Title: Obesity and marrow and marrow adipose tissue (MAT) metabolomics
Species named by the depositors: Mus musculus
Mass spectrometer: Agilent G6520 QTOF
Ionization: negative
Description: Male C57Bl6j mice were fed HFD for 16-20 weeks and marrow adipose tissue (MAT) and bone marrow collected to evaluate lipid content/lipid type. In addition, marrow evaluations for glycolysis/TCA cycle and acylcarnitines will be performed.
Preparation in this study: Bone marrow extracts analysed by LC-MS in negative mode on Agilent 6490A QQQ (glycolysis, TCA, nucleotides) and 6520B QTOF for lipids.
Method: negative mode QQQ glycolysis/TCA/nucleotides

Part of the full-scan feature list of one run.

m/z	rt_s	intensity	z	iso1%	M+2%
268.900	19	1.0e3	-	-	-
281.250	26	1.5e3	1	23	-
249.110	35	1.0e3	-	-	-
585.343	38	1.3e3	1	48	-
284.267	43	1.3e3	-	-	-
268.900	53	1.1e3	-	-	-
268.902	54	1.3e3	-	-	-
154.947	59	1.2e3	-	-	-
310.905	65	1.3e3	-	-	-
287.911	71	9.6e2	-	-	-
249.975	72	1.5e3	-	-	-
585.345	75	1.1e3	-	-	-
325.022	77	9.0e2	-	-	-
617.267	91	9.2e2	-	-	-
249.033	98	4.0e3	-	-	-
325.021	98	3.9e3	1	24	49
234.924	98	2.4e3	-	-	-
345.091	98	2.4e3	-	-	-
364.891	98	1.9e3	-	-	-
517.273	98	1.1e3	-	-	-
502.254	98	1.0e3	-	-	-
274.054	99	2.0e3	-	-	-
233.925	99	1.9e3	-	-	-
339.036	99	1.7e3	-	-	-
463.262	99	1.4e3	-	-	-
486.252	99	1.4e3	-	-	-
347.089	99	1.0e3	-	-	-
329.094	99	9.0e2	-	-	-
287.913	100	1.5e3	-	-	-
530.314	100	1.1e3	-	-	-
472.247	100	1.1e3	-	-	-
248.047	100	1.0e3	-	-	-
172.958	101	5.5e3	-	-	-
195.810	101	1.9e3	-	-	-
154.948	101	1.8e3	-	-	-
292.893	101	1.8e3	-	-	-
310.904	101	1.6e3	1	34	-
336.899	101	1.4e3	-	-	-
268.902	101	1.2e3	-	-	-
663.345	101	1.1e3	-	-	-
